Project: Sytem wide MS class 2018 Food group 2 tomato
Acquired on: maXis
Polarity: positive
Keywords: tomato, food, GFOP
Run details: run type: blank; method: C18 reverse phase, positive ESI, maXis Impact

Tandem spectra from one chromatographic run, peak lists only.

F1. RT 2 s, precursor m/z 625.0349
477.9896 <42>
540.0060 <124>
558.0165 <41>
622.0292 <999>
623.0325 <183>

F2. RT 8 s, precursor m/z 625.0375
477.9903 <47>
540.0067 <127>
558.0157 <43>
622.0293 <999>
623.0324 <184>

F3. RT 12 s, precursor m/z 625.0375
477.9905 <50>
540.0065 <119>
558.0172 <48>
622.0288 <999>
623.0319 <185>

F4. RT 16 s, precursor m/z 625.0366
477.9888 <43>
540.0065 <113>
558.0172 <41>
622.0290 <999>
623.0319 <170>

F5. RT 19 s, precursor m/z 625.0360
477.9899 <43>
540.0067 <113>
558.0176 <40>
622.0294 <999>
623.0328 <176>

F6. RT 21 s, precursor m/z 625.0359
477.9895 <51>
540.0062 <126>
558.0159 <49>
622.0291 <999>
623.0322 <189>

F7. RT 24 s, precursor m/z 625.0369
477.9900 <53>
540.0060 <131>
558.0177 <43>
622.0288 <999>
623.0316 <187>

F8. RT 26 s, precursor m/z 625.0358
477.9895 <51>
540.0069 <132>
558.0172 <48>
622.0290 <999>
623.0319 <173>

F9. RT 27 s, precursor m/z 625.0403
477.9905 <49>
540.0066 <121>
558.0171 <43>
622.0291 <999>
623.0325 <179>

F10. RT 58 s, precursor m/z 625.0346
477.9898 <49>
540.0062 <127>
558.0159 <49>
622.0290 <999>
623.0314 <180>

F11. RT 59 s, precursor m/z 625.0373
477.9894 <45>
540.0065 <121>
558.0169 <43>
622.0292 <999>
623.0319 <179>

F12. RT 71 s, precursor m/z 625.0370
540.0064 <115>
622.0290 <999>
623.0319 <174>

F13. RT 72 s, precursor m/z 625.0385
477.9904 <49>
540.0059 <128>
558.0176 <46>
622.0293 <999>
623.0323 <188>

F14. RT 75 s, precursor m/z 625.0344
477.9906 <49>
540.0062 <125>
558.0171 <48>
622.0292 <999>
623.0319 <183>

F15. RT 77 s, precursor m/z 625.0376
477.9909 <45>
540.0065 <116>
558.0165 <40>
622.0289 <999>
623.0317 <179>

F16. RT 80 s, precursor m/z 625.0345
477.9896 <45>
540.0067 <112>
558.0174 <43>
622.0290 <999>
623.0317 <171>

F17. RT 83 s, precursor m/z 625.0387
477.9888 <52>
540.0062 <115>
558.0164 <48>
622.0293 <999>
623.0319 <182>

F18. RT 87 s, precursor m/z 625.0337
477.9892 <50>
540.0057 <124>
558.0169 <47>
622.0292 <999>
623.0315 <180>

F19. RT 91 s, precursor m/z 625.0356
477.9890 <43>
540.0068 <117>
558.0170 <41>
622.0290 <999>
623.0322 <180>

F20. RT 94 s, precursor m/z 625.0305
540.0050 <109>
622.0291 <999>
623.0316 <180>

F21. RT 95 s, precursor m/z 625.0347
477.9891 <48>
540.0060 <114>
622.0291 <999>
623.0319 <183>

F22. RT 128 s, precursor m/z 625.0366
477.9905 <43>
540.0066 <117>
558.0164 <45>
622.0288 <999>
623.0319 <189>

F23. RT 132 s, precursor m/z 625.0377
477.9902 <49>
540.0055 <120>
558.0165 <40>
622.0286 <999>
623.0314 <182>

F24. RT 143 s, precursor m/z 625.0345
477.9896 <43>
540.0057 <114>
558.0177 <42>
622.0291 <999>
623.0319 <174>

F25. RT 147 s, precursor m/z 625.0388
477.9902 <50>
540.0061 <127>
558.0175 <43>
622.0291 <999>
623.0322 <194>

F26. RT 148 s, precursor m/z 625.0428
477.9899 <53>
540.0065 <129>
558.0174 <43>
622.0288 <999>
623.0317 <195>

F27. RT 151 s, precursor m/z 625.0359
477.9899 <48>
540.0061 <119>
622.0290 <999>
623.0323 <183>

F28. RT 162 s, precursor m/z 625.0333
477.9904 <51>
540.0067 <123>
558.0176 <43>
622.0292 <999>
623.0314 <180>

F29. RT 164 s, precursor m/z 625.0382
477.9895 <52>
540.0066 <132>
558.0172 <44>
622.0291 <999>
623.0318 <178>

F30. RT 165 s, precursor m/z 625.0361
477.9894 <46>
540.0068 <112>
558.0166 <40>
622.0288 <999>
623.0326 <175>

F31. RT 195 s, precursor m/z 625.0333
477.9893 <56>
540.0054 <126>
558.0176 <44>
622.0288 <999>
623.0320 <180>

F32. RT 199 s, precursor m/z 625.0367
540.0063 <114>
622.0289 <999>
623.0317 <177>

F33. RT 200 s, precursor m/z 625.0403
477.9909 <47>
540.0060 <118>
558.0180 <45>
622.0295 <999>
623.0333 <179>

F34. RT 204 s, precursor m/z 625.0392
477.9889 <44>
540.0056 <116>
558.0154 <41>
622.0286 <999>
623.0315 <177>

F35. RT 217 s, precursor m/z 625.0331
477.9883 <43>
540.0063 <112>
558.0176 <41>
622.0286 <999>
623.0322 <171>

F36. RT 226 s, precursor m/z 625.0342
477.9894 <47>
540.0066 <133>
558.0164 <45>
622.0294 <999>
623.0327 <176>

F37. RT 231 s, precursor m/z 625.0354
477.9890 <41>
540.0062 <125>
558.0164 <44>
622.0293 <999>
623.0321 <186>

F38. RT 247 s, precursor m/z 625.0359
477.9899 <52>
540.0057 <125>
558.0170 <45>
622.0291 <999>
623.0320 <176>

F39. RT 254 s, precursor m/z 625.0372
477.9886 <48>
540.0062 <118>
558.0162 <47>
622.0287 <999>
623.0322 <179>

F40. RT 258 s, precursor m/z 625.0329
477.9890 <53>
540.0060 <125>
558.0172 <41>
622.0292 <999>
623.0317 <172>

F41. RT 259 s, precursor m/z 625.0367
477.9898 <49>
540.0061 <121>
558.0168 <45>
622.0292 <999>
623.0317 <183>

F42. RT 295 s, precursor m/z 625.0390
477.9901 <51>
540.0060 <135>
558.0168 <47>
622.0289 <999>
623.0315 <184>

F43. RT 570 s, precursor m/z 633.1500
223.0620 <34>
633.1499 <999>

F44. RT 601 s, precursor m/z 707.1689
301.0565 <40>
707.1693 <999>

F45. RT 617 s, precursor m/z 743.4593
148.9974 <866>
195.0035 <708>
301.2122 <159>
306.2834 <161>
461.2162 <219>
462.2084 <263>
465.2462 <245>
467.2538 <251>
487.2315 <157>
489.2282 <312>
575.5039 <187>
599.4939 <348>
600.5082 <237>
601.5229 <155>
603.5375 <999>
604.5338 <289>
621.4842 <613>
622.4879 <229>
741.4399 <943>

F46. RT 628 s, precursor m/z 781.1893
146.9830 <152>
184.0742 <999>
185.0794 <45>
575.5084 <47>
597.4876 <130>
598.4880 <59>
721.4874 <80>
722.4849 <47>
781.1870 <504>

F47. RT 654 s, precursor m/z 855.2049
299.0634 <50>
802.5471 <65>
855.2077 <999>

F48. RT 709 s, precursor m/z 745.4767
148.9996 <105>
158.9633 <57>
170.9802 <77>
200.9514 <34>
226.9530 <47>
301.2108 <99>
325.2091 <45>
443.2583 <42>
465.2373 <87>
466.9014 <38>
467.2579 <43>
489.2353 <129>
621.4783 <53>
622.4832 <35>
623.4991 <41>
742.4991 <57>
743.4620 <46>
745.4720 <999>

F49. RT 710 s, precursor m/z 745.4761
148.9966 <66>
170.9802 <63>
216.9217 <38>
226.9464 <33>
301.2169 <114>
325.2130 <81>
326.2192 <43>
465.2296 <93>
467.2497 <77>
489.2370 <165>
490.2457 <43>
601.5292 <39>
621.4824 <47>
742.4978 <32>
743.4619 <90>
745.4761 <999>

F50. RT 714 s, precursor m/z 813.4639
226.9538 <103>
295.8993 <54>
743.4604 <68>
745.4767 <999>
746.4838 <578>
747.4904 <173>
748.4969 <104>

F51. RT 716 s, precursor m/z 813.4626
170.9810 <56>
226.9547 <69>
301.2176 <60>
325.2183 <55>
489.2355 <126>
743.4574 <55>
745.4744 <999>
746.4822 <583>
747.4887 <195>
